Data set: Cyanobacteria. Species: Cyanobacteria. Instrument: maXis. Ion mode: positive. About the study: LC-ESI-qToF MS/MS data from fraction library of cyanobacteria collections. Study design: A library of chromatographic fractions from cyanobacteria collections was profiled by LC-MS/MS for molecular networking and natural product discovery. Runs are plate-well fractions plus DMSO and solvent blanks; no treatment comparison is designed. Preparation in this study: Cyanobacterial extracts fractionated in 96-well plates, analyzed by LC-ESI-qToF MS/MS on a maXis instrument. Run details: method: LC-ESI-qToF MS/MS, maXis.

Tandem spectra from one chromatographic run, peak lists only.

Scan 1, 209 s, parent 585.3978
[585.399,100.0]|[114.128,13.2]|[583.288,11.9]|[492.717,8.2]|[583.257,8.2]|[105.034,7.2]|[443.134,7.2]|[136.123,7.1]|[424.707,6.9]|[582.313,6.9]|
[115.134,6.8]|[199.153,6.7]|[343.188,6.6]|[583.195,6.6]|[315.152,6.4]|[515.239,6.4]|[135.047,6.3]|[177.093,6.3]|[282.160,6.3]|[105.071,6.2]|
[281.188,6.2]|[346.237,6.2]|[582.219,6.2]|[395.146,6.1]|[160.127,5.9]|[268.111,5.9]|[564.196,5.8]|[235.091,5.7]

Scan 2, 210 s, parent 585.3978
[585.402,100.0]|[114.127,35.2]|[583.337,11.9]|[368.303,8.3]|[583.276,6.7]|[385.162,6.2]|[352.169,5.9]|[493.155,5.5]|[578.889,5.4]|[153.094,5.3]|
[155.102,5.2]|[283.154,5.2]|[381.092,5.0]|[227.109,4.8]|[269.041,4.6]|[373.199,4.6]|[537.245,4.6]|[258.152,4.4]|[344.144,4.4]|[133.031,4.3]|
[396.165,4.3]|[551.776,4.3]|[158.111,4.2]|[349.109,4.2]|[571.246,4.2]|[519.781,4.1]|[206.091,4.1]|[378.141,4.1]

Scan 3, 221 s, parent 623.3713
[323.164,100.0]|[324.168,34.2]|[520.279,27.6]|[623.375,23.7]|[521.278,21.3]|[595.317,12.1]|[341.219,11.5]|[360.199,11.3]|[107.086,11.1]|[621.239,11.1]|
[620.783,10.9]|[330.199,10.7]|[405.661,10.5]|[513.258,10.1]|[607.310,9.9]|[157.047,9.7]|[190.086,9.7]|[229.088,9.5]|[339.181,9.5]|[145.099,9.3]|
[271.140,9.3]|[343.129,9.3]|[392.170,9.3]|[325.166,9.1]|[290.208,8.9]|[119.090,8.7]|[245.017,8.7]|[331.133,8.7]

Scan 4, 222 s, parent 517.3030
[301.132,100.0]|[319.143,39.7]|[517.299,36.1]|[127.008,26.8]|[145.016,26.5]|[255.129,25.3]|[213.083,21.0]|[302.138,17.4]|[231.174,17.2]|[239.151,16.2]|
[297.103,15.6]|[515.259,14.4]|[113.101,14.2]|[273.134,13.8]|[107.051,11.0]|[332.173,11.0]|[271.258,10.8]|[299.096,10.8]|[209.004,10.6]|[231.081,10.6]|
[323.166,10.6]|[413.195,10.6]|[189.995,10.4]|[201.136,10.4]|[437.251,10.4]|[209.117,10.2]|[381.188,10.2]|[126.099,10.0]

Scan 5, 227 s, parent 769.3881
[437.193,100.0]|[438.196,25.1]|[355.187,14.5]|[439.201,8.1]|[356.193,4.9]|[439.262,4.2]|[766.401,4.1]|[463.250,3.8]|[502.262,3.8]|[594.790,3.8]|
[263.138,3.7]|[645.410,3.7]|[161.092,3.6]|[284.129,3.5]|[319.211,3.5]|[438.126,3.5]|[223.124,3.4]|[239.165,3.4]|[378.214,3.4]|[379.221,3.4]|
[462.026,3.4]|[195.105,3.4]|[430.230,3.4]|[343.178,3.3]|[119.082,3.2]|[441.231,3.2]|[671.991,3.2]|[219.120,3.2]

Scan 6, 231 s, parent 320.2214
[240.166,100.0]|[239.163,80.6]|[162.974,15.9]|[241.167,14.4]|[320.221,13.9]|[274.180,12.8]|[105.068,10.9]|[246.099,9.3]|[170.123,9.1]|[199.128,9.1]|
[233.155,8.8]|[280.114,8.5]|[277.114,8.3]|[301.140,8.3]|[273.176,7.8]|[174.052,7.6]|[192.056,7.6]|[220.137,7.6]|[243.096,7.6]|[230.165,7.5]|
[255.126,7.3]|[161.131,7.1]|[226.077,7.1]|[102.998,6.8]|[231.108,6.8]|[234.046,6.8]|[127.004,6.6]|[130.082,6.6]

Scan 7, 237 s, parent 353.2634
[353.259,100.0]|[351.178,59.8]|[109.097,52.3]|[295.168,52.3]|[330.706,49.5]|[204.088,44.8]|[174.820,43.9]|[197.081,43.9]|[196.126,43.0]|[216.102,43.0]|
[247.093,43.0]|[165.977,42.1]|[335.238,42.1]|[265.163,41.1]|[277.141,40.2]|[351.132,40.2]|[219.120,39.3]|[264.156,39.3]|[275.067,39.3]|[198.099,38.3]|
[231.126,37.4]|[309.105,37.4]|[315.032,37.4]|[167.032,36.5]|[307.134,36.5]|[311.197,36.5]|[333.182,36.5]|[351.079,35.5]

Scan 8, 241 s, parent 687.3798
[355.188,100.0]|[356.189,16.8]|[357.195,12.1]|[149.095,10.7]|[295.164,10.3]|[672.409,8.9]|[662.788,7.9]|[285.110,7.5]|[429.232,7.3]|[659.825,7.1]|
[189.116,6.9]|[462.266,6.9]|[157.104,6.8]|[363.256,6.8]|[213.128,6.7]|[516.252,6.5]|[337.176,6.1]|[353.189,6.1]|[399.221,6.1]|[471.244,6.1]|
[264.144,6.0]|[286.025,6.0]|[201.063,5.9]|[207.053,5.9]|[212.153,5.9]|[567.321,5.9]|[193.092,5.7]|[247.100,5.7]

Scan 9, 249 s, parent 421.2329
[421.234,100.0]|[299.082,5.8]|[199.151,5.7]|[212.150,5.2]|[211.125,5.0]|[197.050,4.8]|[248.067,4.8]|[358.660,4.7]|[234.192,4.6]|[305.084,4.4]|
[341.855,4.4]|[219.102,4.2]|[240.154,4.2]|[318.202,4.2]|[266.120,4.1]|[218.113,4.1]|[222.135,4.1]|[419.233,4.0]|[249.102,3.9]|[147.011,3.8]|
[313.054,3.8]|[333.077,3.8]|[383.695,3.8]|[388.251,3.8]|[239.156,3.7]|[345.024,3.7]|[381.679,3.7]|[209.964,3.6]

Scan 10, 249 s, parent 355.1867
[355.188,100.0]|[157.104,10.8]|[279.196,6.8]|[337.182,5.8]|[277.148,5.3]|[335.151,4.9]|[106.913,4.4]|[183.067,4.3]|[194.053,4.3]|[212.161,4.3]|
[259.154,4.2]|[277.181,4.2]|[147.079,4.0]|[109.072,3.9]|[131.087,3.9]|[278.890,3.7]|[257.149,3.6]|[335.975,3.6]|[134.112,3.5]|[171.119,3.5]|
[116.069,3.4]|[157.019,3.4]|[215.140,3.4]|[275.150,3.4]|[197.134,3.3]|[231.096,3.3]|[296.283,3.3]|[298.146,3.3]

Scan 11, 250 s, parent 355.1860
[355.188,100.0]|[297.143,3.7]|[353.266,2.7]|[197.132,2.5]|[298.148,2.2]|[119.086,1.8]|[175.038,1.7]|[295.171,1.6]|[338.203,1.6]|[353.185,1.5]|
[196.123,1.5]|[209.030,1.4]|[180.096,1.4]|[215.143,1.4]|[266.780,1.4]|[155.087,1.4]|[227.086,1.4]|[215.108,1.3]|[234.128,1.3]|[297.180,1.3]|
[161.100,1.3]|[119.045,1.3]|[286.179,1.3]|[339.160,1.3]|[199.030,1.2]|[199.109,1.2]|[293.155,1.2]|[350.073,1.2]

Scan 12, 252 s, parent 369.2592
[369.263,100.0]|[295.189,56.1]|[254.181,12.0]|[289.185,11.7]|[269.174,11.0]|[353.122,11.0]|[367.190,10.7]|[305.128,10.5]|[214.914,10.2]|[311.162,9.1]|
[351.248,9.1]|[235.980,9.0]|[135.003,8.4]|[235.058,8.0]|[236.996,8.0]|[341.211,8.0]|[192.125,7.5]|[216.992,7.5]|[367.276,7.5]|[170.926,7.4]|
[211.131,7.4]|[123.045,7.3]|[355.895,7.3]|[224.034,7.1]|[303.202,7.1]|[304.124,7.1]|[131.085,7.0]|[176.135,6.8]
